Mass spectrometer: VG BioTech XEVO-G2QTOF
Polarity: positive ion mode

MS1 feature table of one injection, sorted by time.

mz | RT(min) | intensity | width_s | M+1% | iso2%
285.190 | 7.41 | 4.1e2 | 7 | - | -
500.273 | 7.41 | 1.4e2 | 9 | - | -
509.230 | 7.45 | 4.3e2 | 6 | - | -
184.985 | 7.45 | 3.7e2 | 25 | - | -
264.098 | 7.45 | 3.0e2 | 6 | - | -
489.302 | 7.45 | 2.7e2 | 7 | - | -
245.084 | 7.45 | 1.7e2 | 11 | - | -
130.966 | 7.45 | 1.4e2 | 4 | - | -
488.290 | 7.47 | 2.3e2 | 4 | - | -
153.125 | 7.47 | 2.2e2 | 9 | - | -
141.985 | 7.47 | 1.9e2 | 8 | - | -
156.991 | 7.47 | 1.7e2 | 9 | - | -
485.246 | 7.47 | 1.5e2 | 8 | - | -
516.335 | 7.48 | 3.6e2 | 3 | 38 | -
235.210 | 7.49 | 2.7e2 | 9 | - | -
223.988 | 7.49 | 1.9e2 | 12 | - | -
441.309 | 7.49 | 1.6e2 | 3 | - | -
91.505 | 7.49 | 1.5e2 | 5 | - | -
483.266 | 7.49 | 1.4e2 | 5 | - | -
537.249 | 7.50 | 2.4e2 | 6 | - | -
158.955 | 7.50 | 2.1e2 | 3 | - | -
139.988 | 7.50 | 3.9e2 | 28 | - | -
128.951 | 7.50 | 2.6e2 | 4 | - | -
147.931 | 7.50 | 1.6e2 | 15 | - | -
153.129 | 7.50 | 1.5e2 | 6 | - | -
109.101 | 7.51 | 1.6e2 | 11 | - | -
251.136 | 7.51 | 1.6e2 | 4 | - | -
171.149 | 7.51 | 1.6e2 | 3 | - | -
507.191 | 7.51 | 1.4e2 | 2 | - | -
516.325 | 7.52 | 2.4e2 | 3 | - | -
186.980 | 7.52 | 1.6e2 | 4 | - | -
111.521 | 7.52 | 3.7e2 | 3 | - | -
486.286 | 7.52 | 1.7e2 | 7 | - | -
436.256 | 7.53 | 5.9e2 | 4 | 15 | -
149.931 | 7.53 | 2.3e2 | 3 | - | -
157.998 | 7.53 | 2.3e2 | 4 | - | -
165.128 | 7.53 | 2.2e2 | 1 | - | -
171.136 | 7.53 | 1.4e2 | 2 | - | -
309.199 | 7.53 | 1.4e2 | 2 | - | -
471.284 | 7.53 | 5.7e2 | 5 | - | -
203.180 | 7.53 | 5.5e2 | 6 | 19 | -
90.509 | 7.53 | 3.5e2 | 2 | - | -
110.021 | 7.53 | 2.7e2 | 4 | - | -
293.195 | 7.53 | 2.3e2 | 2 | - | -
519.236 | 7.53 | 2.1e2 | 1 | - | -
235.173 | 7.53 | 2.0e2 | 2 | - | -
130.009 | 7.53 | 2.0e2 | 8 | - | -
195.994 | 7.53 | 1.6e2 | 3 | - | -
186.957 | 7.53 | 1.4e2 | 3 | - | -
158.962 | 7.54 | 4.6e2 | 7 | - | -
293.212 | 7.54 | 1.8e2 | 3 | - | -
123.082 | 7.54 | 1.7e2 | 3 | - | -
469.284 | 7.54 | 1.4e2 | 3 | - | -
454.262 | 7.54 | 4.2e2 | 5 | - | -
188.958 | 7.54 | 2.1e2 | 10 | - | -
295.233 | 7.54 | 1.8e2 | 4 | - | -
471.268 | 7.55 | 5.2e2 | 4 | - | -
507.202 | 7.55 | 2.2e2 | 3 | - | -
514.320 | 7.55 | 1.9e2 | 3 | - | -
317.285 | 7.55 | 1.9e2 | 4 | - | -
141.127 | 7.55 | 1.5e2 | 4 | - | -
138.056 | 7.56 | 1.9e2 | 5 | - | -
165.981 | 7.56 | 1.5e2 | 3 | - | -
197.153 | 7.56 | 1.3e2 | 7 | - | -
128.951 | 7.56 | 1.3e2 | 6 | - | -
497.283 | 7.58 | 5.3e2 | 5 | - | -
532.318 | 7.58 | 3.8e2 | 3 | 40 | -
163.037 | 7.58 | 2.5e2 | 6 | - | -
479.263 | 7.59 | 3.0e2 | 4 | - | -
295.219 | 7.59 | 2.4e2 | 7 | - | -
433.243 | 7.59 | 2.1e2 | 7 | - | -
485.256 | 7.59 | 2.0e2 | 5 | - | -
130.050 | 7.59 | 2.0e2 | 6 | - | -
502.270 | 7.59 | 1.9e2 | 2 | - | -
251.140 | 7.59 | 1.7e2 | 4 | - | -
553.237 | 7.59 | 1.6e2 | 6 | - | -
499.246 | 7.59 | 1.5e2 | 4 | - | -
190.952 | 7.59 | 1.4e2 | 3 | - | -
499.236 | 7.59 | 2.1e2 | 5 | - | -
470.258 | 7.59 | 1.7e2 | 6 | - | -
496.272 | 7.60 | 5.0e2 | 6 | - | -
467.245 | 7.60 | 2.2e2 | 2 | - | -
530.312 | 7.60 | 1.4e2 | 6 | - | -
158.962 | 7.61 | 5.5e2 | 12 | - | -
496.268 | 7.61 | 4.2e2 | 4 | - | -
532.306 | 7.61 | 2.9e2 | 2 | - | -
717.390 | 7.61 | 3.7e2 | 3 | 61 | -
451.238 | 7.61 | 2.8e2 | 2 | - | -
139.989 | 7.61 | 2.7e2 | 4 | - | -
479.255 | 7.61 | 2.5e2 | 5 | - | -
525.237 | 7.61 | 2.1e2 | 2 | - | -
480.260 | 7.61 | 1.9e2 | 4 | - | -
223.991 | 7.61 | 1.5e2 | 1 | - | -
169.977 | 7.62 | 2.0e2 | 7 | - | -
492.300 | 7.62 | 1.7e2 | 3 | - | -
295.206 | 7.62 | 1.3e2 | 3 | - | -
516.268 | 7.62 | 1.9e2 | 5 | - | -
131.532 | 7.62 | 1.3e2 | 3 | - | -
169.086 | 7.63 | 4.5e2 | 2 | - | -
158.004 | 7.63 | 2.6e2 | 4 | - | -
